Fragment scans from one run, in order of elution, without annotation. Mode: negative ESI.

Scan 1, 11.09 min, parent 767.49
peak 767.48 / 17
peak 765.47 / 23
peak 721.50 / 16
peak 489.31 / 17
peak 293.17 / 21
peak 254.22 / 22
peak 253.22 / 82
peak 250.19 / 24
peak 249.19 / 70
peak 126.91 / 100

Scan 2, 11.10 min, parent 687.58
peak 643.58 / 18
peak 642.58 / 74
peak 641.57 / 100
peak 419.21 / 10
peak 312.29 / 10
peak 214.84 / 8
peak 134.90 / 18

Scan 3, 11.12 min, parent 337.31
peak 337.31 / 100

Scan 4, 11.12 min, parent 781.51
peak 721.49 / 9
peak 701.54 / 8
peak 617.48 / 6
peak 490.31 / 6
peak 489.31 / 17
peak 254.22 / 28
peak 253.22 / 63
peak 253.09 / 5
peak 251.20 / 10
peak 249.19 / 100

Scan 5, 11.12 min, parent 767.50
peak 765.49 / 18
peak 721.49 / 14
peak 701.54 / 13
peak 490.31 / 15
peak 489.31 / 23
peak 254.22 / 20
peak 253.22 / 97
peak 251.20 / 10
peak 249.19 / 51
peak 126.91 / 100

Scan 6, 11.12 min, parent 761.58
peak 761.58 / 22
peak 329.29 / 9
peak 205.10 / 3
peak 162.11 / 3
peak 161.10 / 10
peak 126.91 / 3
peak 118.93 / 3
peak 117.93 / 17
peak 116.93 / 100

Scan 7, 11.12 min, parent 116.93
peak 116.93 / 100
peak 100.93 / 41

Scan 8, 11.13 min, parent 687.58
peak 687.53 / 5
peak 685.55 / 7
peak 643.58 / 12
peak 643.57 / 11
peak 642.58 / 51
peak 641.58 / 100
peak 324.26 / 7
peak 134.90 / 10
peak 126.90 / 5
peak 116.93 / 5

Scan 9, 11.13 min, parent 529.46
peak 529.46 / 100

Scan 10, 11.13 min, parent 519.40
peak 475.39 / 14
peak 474.39 / 43
peak 473.39 / 100
peak 391.09 / 6

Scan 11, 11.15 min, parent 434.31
peak 338.32 / 100
peak 337.31 / 83
peak 312.29 / 75

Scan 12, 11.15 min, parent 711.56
peak 711.56 / 100
peak 711.42 / 20

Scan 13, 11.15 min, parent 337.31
peak 337.31 / 100
peak 337.28 / 5
peak 255.24 / 6

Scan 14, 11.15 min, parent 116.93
peak 116.93 / 100
peak 100.93 / 24

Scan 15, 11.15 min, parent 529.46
peak 529.46 / 100

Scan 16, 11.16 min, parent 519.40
peak 475.39 / 5
peak 474.39 / 29
peak 473.38 / 100

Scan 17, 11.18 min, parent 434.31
peak 337.31 / 100
peak 312.29 / 80
peak 139.02 / 35
peak 126.90 / 49

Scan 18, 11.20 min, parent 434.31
peak 312.29 / 100
peak 116.93 / 62

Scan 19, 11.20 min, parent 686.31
peak 642.57 / 34
peak 641.57 / 100
peak 626.56 / 7
peak 345.21 / 6
peak 329.30 / 6
peak 312.29 / 14

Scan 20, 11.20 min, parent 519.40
peak 475.39 / 11
peak 474.39 / 25
peak 473.38 / 100
peak 387.27 / 6
peak 219.09 / 8

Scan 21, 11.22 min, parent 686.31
peak 642.58 / 30
peak 641.57 / 100
peak 312.29 / 9
peak 134.90 / 17
peak 126.90 / 8

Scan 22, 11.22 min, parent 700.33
peak 654.60 / 2
peak 642.58 / 26
peak 641.57 / 100
peak 496.28 / 2
peak 476.27 / 3
peak 312.29 / 10
peak 116.93 / 2

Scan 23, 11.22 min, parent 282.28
peak 281.25 / 100

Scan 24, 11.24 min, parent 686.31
peak 642.58 / 29
peak 641.57 / 100
peak 536.35 / 7
peak 312.29 / 12
peak 134.90 / 8

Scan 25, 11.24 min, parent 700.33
peak 642.58 / 29
peak 641.57 / 100
peak 516.29 / 4
peak 496.28 / 5
peak 476.28 / 6
peak 476.26 / 3
peak 456.27 / 3
peak 313.29 / 4
peak 312.29 / 25
peak 305.01 / 4

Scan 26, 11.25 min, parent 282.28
peak 126.91 / 100

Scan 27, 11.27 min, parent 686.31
peak 643.58 / 9
peak 642.58 / 43
peak 641.57 / 100
peak 641.53 / 9
peak 312.29 / 21
peak 305.00 / 10
peak 264.99 / 11
peak 241.18 / 8
peak 134.89 / 12

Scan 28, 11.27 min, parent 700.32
peak 642.58 / 36
peak 641.57 / 100
peak 641.53 / 4
peak 560.28 / 4
peak 516.29 / 7
peak 496.28 / 6
peak 476.27 / 6
peak 456.27 / 5
peak 312.29 / 30
peak 305.00 / 3

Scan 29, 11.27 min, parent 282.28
peak 282.28 / 98
peak 141.63 / 100

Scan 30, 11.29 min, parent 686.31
peak 642.58 / 23
peak 642.56 / 15
peak 641.57 / 100
peak 320.34 / 10
peak 312.29 / 18
peak 264.99 / 8
peak 134.90 / 9
peak 116.93 / 9

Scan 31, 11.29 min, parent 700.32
peak 642.58 / 31
peak 641.57 / 100
peak 641.53 / 3
peak 517.29 / 3
peak 516.28 / 6
peak 496.28 / 4
peak 476.28 / 8
peak 436.26 / 3
peak 313.29 / 7
peak 312.29 / 42

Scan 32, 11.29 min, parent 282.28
peak 262.26 / 100

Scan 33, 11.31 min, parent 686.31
peak 642.58 / 40
peak 641.57 / 100
peak 516.29 / 9
peak 476.28 / 12
peak 312.29 / 22
peak 135.89 / 10
peak 134.89 / 16
peak 130.94 / 7
peak 126.91 / 8

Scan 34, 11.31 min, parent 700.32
peak 642.58 / 25
peak 641.57 / 100
peak 516.29 / 5
peak 496.29 / 6
peak 476.28 / 14
peak 427.28 / 3
peak 313.29 / 17
peak 312.29 / 58
peak 264.99 / 4
peak 115.48 / 3

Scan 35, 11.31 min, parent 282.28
peak 281.25 / 100

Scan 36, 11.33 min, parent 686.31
peak 642.58 / 38
peak 641.57 / 100
peak 391.02 / 12
peak 313.30 / 9
peak 312.29 / 12
peak 134.89 / 19

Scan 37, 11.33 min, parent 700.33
peak 642.57 / 30
peak 641.57 / 100
peak 516.28 / 5
peak 477.28 / 3
peak 476.27 / 8
peak 457.28 / 3
peak 456.27 / 7
peak 313.30 / 12
peak 313.28 / 4
peak 312.29 / 35

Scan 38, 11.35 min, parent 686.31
peak 642.58 / 27
peak 641.57 / 100
peak 638.52 / 14
peak 627.57 / 14
peak 312.29 / 47
peak 134.89 / 31

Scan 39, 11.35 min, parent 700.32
peak 642.57 / 21
peak 641.57 / 100
peak 516.29 / 8
peak 496.28 / 10
peak 477.28 / 6
peak 476.27 / 6
peak 313.30 / 5
peak 312.29 / 49
peak 285.00 / 7
peak 264.99 / 8

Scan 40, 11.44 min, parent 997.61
peak 997.62 / 13
peak 939.58 / 22
peak 938.59 / 88
peak 937.59 / 100
peak 681.34 / 13
peak 653.38 / 18
peak 635.36 / 13
peak 397.14 / 20
peak 379.13 / 16
peak 301.22 / 23

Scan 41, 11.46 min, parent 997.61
peak 997.61 / 14
peak 939.59 / 9
peak 938.59 / 54
peak 937.59 / 100
peak 681.35 / 12
peak 653.38 / 15
peak 635.37 / 11
peak 397.14 / 12
peak 379.13 / 11
peak 301.22 / 38

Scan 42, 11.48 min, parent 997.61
peak 997.61 / 16
peak 939.58 / 23
peak 938.59 / 61
peak 937.59 / 100
peak 681.35 / 22
peak 635.37 / 16
peak 397.14 / 16
peak 301.22 / 37
peak 255.24 / 23
peak 126.91 / 12

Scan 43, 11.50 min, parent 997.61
peak 997.62 / 15
peak 939.60 / 15
peak 938.60 / 36
peak 937.59 / 100
peak 681.35 / 15
peak 635.37 / 21
peak 397.14 / 12
peak 301.22 / 23
peak 255.23 / 11
peak 126.91 / 10

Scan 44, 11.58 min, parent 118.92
peak 118.92 / 94
peak 101.93 / 15
peak 101.92 / 77
peak 100.93 / 100

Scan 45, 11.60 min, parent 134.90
peak 134.89 / 100
peak 100.92 / 32

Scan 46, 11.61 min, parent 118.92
peak 118.92 / 100
peak 108.39 / 25
peak 100.92 / 92

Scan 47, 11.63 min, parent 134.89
peak 134.89 / 100

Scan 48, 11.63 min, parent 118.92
peak 118.92 / 100
peak 101.92 / 24
peak 100.93 / 46

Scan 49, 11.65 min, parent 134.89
peak 134.89 / 100
peak 100.93 / 10

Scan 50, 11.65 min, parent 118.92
peak 118.92 / 100
peak 101.92 / 13
peak 100.93 / 33

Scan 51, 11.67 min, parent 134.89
peak 134.89 / 100
peak 100.93 / 12

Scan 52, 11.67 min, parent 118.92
peak 118.92 / 100
peak 102.93 / 7
peak 101.92 / 17
peak 100.93 / 66

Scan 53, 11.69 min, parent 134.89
peak 134.89 / 100

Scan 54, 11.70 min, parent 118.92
peak 118.93 / 14
peak 118.92 / 100
peak 102.93 / 12
peak 101.93 / 11
peak 100.93 / 69

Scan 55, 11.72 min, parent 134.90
peak 134.90 / 100
peak 118.90 / 11
peak 102.93 / 9

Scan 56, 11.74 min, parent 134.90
peak 134.89 / 100
peak 117.92 / 11

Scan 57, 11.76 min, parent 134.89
peak 134.89 / 100

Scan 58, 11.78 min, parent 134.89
peak 134.90 / 100

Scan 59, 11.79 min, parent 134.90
peak 134.90 / 100
peak 114.41 / 7

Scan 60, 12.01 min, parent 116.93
peak 116.93 / 100
peak 100.93 / 30

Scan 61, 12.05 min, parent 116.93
peak 116.93 / 100
peak 100.93 / 40

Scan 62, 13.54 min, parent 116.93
peak 116.93 / 100
peak 100.93 / 66

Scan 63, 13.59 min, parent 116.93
peak 116.93 / 100
peak 100.93 / 21

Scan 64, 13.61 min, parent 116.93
peak 116.93 / 100
peak 100.93 / 61

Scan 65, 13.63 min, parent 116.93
peak 116.93 / 100
peak 100.93 / 38

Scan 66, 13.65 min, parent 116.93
peak 116.93 / 100
peak 100.93 / 64

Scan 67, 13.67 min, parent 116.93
peak 116.93 / 100
peak 100.93 / 12

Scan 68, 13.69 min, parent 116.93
peak 116.93 / 100
peak 100.93 / 65

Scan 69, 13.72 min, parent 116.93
peak 116.93 / 100
peak 100.93 / 39

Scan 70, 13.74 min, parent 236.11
peak 219.09 / 100

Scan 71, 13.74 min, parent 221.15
peak 115.92 / 100

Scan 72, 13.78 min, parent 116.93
peak 116.93 / 100
peak 100.93 / 29

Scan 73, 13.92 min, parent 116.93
peak 116.93 / 100
peak 100.93 / 32

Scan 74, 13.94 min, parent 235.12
peak 235.12 / 100
peak 192.12 / 85

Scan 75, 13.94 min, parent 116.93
peak 116.93 / 100
peak 100.94 / 12
peak 100.93 / 28

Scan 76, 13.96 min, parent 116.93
peak 116.93 / 100
peak 100.93 / 21

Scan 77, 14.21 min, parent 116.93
peak 116.93 / 100
peak 100.93 / 92

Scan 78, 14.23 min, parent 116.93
peak 116.93 / 100
peak 100.93 / 46

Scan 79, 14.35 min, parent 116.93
peak 116.93 / 100
peak 100.93 / 27

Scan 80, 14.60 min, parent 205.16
peak 205.16 / 100

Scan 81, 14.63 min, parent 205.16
peak 205.16 / 100
peak 189.13 / 4

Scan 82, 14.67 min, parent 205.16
peak 205.16 / 100
peak 196.45 / 6

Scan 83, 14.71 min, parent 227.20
peak 227.20 / 100
peak 190.98 / 32

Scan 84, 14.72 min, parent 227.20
peak 227.20 / 100

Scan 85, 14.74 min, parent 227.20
peak 227.20 / 100

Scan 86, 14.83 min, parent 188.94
peak 126.91 / 100

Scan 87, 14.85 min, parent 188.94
peak 126.91 / 100

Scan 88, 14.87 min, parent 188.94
peak 188.94 / 22
peak 126.90 / 100

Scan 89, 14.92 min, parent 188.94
peak 126.90 / 100

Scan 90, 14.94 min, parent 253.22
peak 253.22 / 100
peak 207.14 / 84

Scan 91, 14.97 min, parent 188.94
peak 188.94 / 15
peak 126.91 / 100

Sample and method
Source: Asparagopsis taxiformis
Mass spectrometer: Bruker timsTOF
Study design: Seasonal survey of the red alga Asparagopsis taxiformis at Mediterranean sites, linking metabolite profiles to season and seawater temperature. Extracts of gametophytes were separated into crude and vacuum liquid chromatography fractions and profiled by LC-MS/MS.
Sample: time: Winter; material: gametophyte thalli; sampling year: 2022; sample source: sample; temp: 21
Project: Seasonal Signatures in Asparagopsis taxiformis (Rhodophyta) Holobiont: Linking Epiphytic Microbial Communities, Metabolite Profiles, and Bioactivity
